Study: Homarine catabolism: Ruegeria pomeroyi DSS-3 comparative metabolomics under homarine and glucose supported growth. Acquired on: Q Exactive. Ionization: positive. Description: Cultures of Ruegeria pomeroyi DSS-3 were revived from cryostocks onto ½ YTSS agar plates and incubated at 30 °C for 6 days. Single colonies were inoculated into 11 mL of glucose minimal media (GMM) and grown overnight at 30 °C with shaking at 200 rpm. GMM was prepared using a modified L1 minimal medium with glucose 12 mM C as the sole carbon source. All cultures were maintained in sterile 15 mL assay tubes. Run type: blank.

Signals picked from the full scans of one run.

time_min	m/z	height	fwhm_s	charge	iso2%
2.93	111.0920	7.1e4	6	-	-
2.93	126.1027	6.1e4	4	-	-
2.93	195.0878	5.6e4	5	-	-
2.93	127.0615	5.5e4	4	-	-
2.93	130.0612	5.2e4	4	-	-
2.93	103.0506	5.0e4	6	-	-
2.93	108.0562	4.9e4	6	-	-
2.93	143.0815	4.8e4	5	-	-
2.93	127.0738	4.6e4	5	-	-
2.93	85.0402	4.1e4	4	-	-
2.93	139.0865	4.0e4	5	-	-
2.93	139.0614	4.0e4	4	-	-
2.93	141.0658	3.9e4	8	-	-
2.93	175.0971	3.6e4	5	-	-
2.93	127.0503	3.5e4	8	-	-
2.93	159.0765	3.3e4	8	-	-
2.93	118.0616	3.2e4	6	-	-
2.93	100.0874	3.2e4	4	-	-
2.93	168.0768	3.2e4	9	-	-
2.93	210.1341	2.5e4	7	-	-
2.93	153.0659	1.5e4	9	-	-
2.95	371.3266	2.0e4	30	-	-
2.96	100.1125	1.3e5	5	1	-
2.96	229.1913	1.4e4	63	-	-
2.99	69.0454	7.2e4	19	-	-
2.99	60.0674	1.4e4	32	-	-
3.01	332.1621	2.0e4	37	-	-
3.01	436.3420	1.6e4	71	-	-
3.02	100.1125	1.5e5	9	-	-
3.04	122.0715	1.4e5	4	-	-
3.04	136.0870	6.7e4	6	-	-
3.04	150.1026	2.5e4	7	-	-
3.04	202.1079	2.4e4	7	-	-
3.04	120.0558	2.4e4	21	-	-
3.04	315.1582	1.6e4	13	-	-
3.04	120.0657	1.5e4	18	-	-
3.06	188.0319	1.7e4	34	-	-
3.06	280.1652	1.6e4	17	-	-
3.06	152.0706	1.6e4	33	-	-
3.06	322.9100	1.5e4	7	-	-
3.07	121.0888	1.5e4	48	-	-
3.09	80.9485	2.2e4	24	-	-
3.09	305.1072	1.8e4	15	-	-
3.09	285.2001	1.8e4	27	-	-
3.12	175.0392	1.1e5	20	-	-
3.12	144.0655	4.5e4	107	-	-
3.12	552.8708	1.8e4	27	-	-
3.14	131.0754	9.9e4	15	-	-
3.14	153.0573	2.9e4	14	-	-
3.14	191.0132	2.1e4	22	-	-
3.14	302.1473	1.6e4	23	-	-
3.14	478.8647	1.6e4	19	-	-
3.15	216.0662	5.8e4	20	-	-
3.15	397.2696	2.0e4	122	-	-
3.17	81.0454	1.2e5	67	-	-
3.17	286.2122	1.6e4	31	-	-
3.17	131.1625	1.6e4	59	-	-
3.17	681.4826	1.5e4	16	-	-
3.17	242.1580	1.4e4	52	-	-
3.18	157.0972	2.2e4	41	-	-
3.18	118.0617	1.5e4	9	-	-
3.20	257.0631	2.3e4	21	-	-
3.20	253.9789	1.6e4	22	-	-
3.23	110.0716	1.3e5	7	-	-
3.23	137.0821	1.1e5	7	-	-
3.23	89.0715	8.7e4	4	-	-
3.23	117.0661	8.7e4	6	-	-
3.23	128.0820	7.6e4	7	-	-
3.23	154.0974	6.6e4	7	-	-
3.23	145.0971	5.6e4	4	-	-
3.23	170.0924	5.5e4	7	-	-
3.23	136.0869	5.2e4	6	-	-
3.23	139.0978	5.0e4	8	-	-
3.23	115.0868	4.2e4	8	-	-
3.23	156.0768	3.7e4	8	-	-
3.23	131.0816	3.7e4	9	-	-
3.23	142.0975	3.5e4	8	-	-
3.23	123.0666	3.2e4	8	-	-
3.23	100.0874	2.3e4	15	-	-
3.23	114.0552	1.8e4	49	-	-
3.26	117.1025	1.9e4	59	-	-
3.26	170.1540	1.6e4	53	-	-
3.31	121.0399	3.7e4	26	-	-
3.32	88.0762	1.6e5	17	-	-
3.32	100.1125	1.4e5	128	-	-
3.32	225.1962	1.7e4	56	-	-
3.32	91.0422	1.6e4	14	-	-
3.34	95.0245	1.6e5	63	-	-
3.34	183.1016	1.5e4	119	-	-
3.37	211.1077	1.5e4	36	-	-
3.39	124.0870	1.6e5	4	-	-
3.39	125.0823	1.2e5	4	-	-
3.39	151.0973	1.1e5	4	-	-
3.39	126.0663	1.1e5	4	-	-
3.39	154.0974	1.0e5	6	-	-
3.39	102.0666	9.9e4	4	-	-
3.39	136.0869	9.4e4	5	-	-
3.39	128.0819	9.4e4	4	-	-
3.39	117.0661	8.4e4	4	-	-
3.39	84.0562	8.2e4	4	-	-
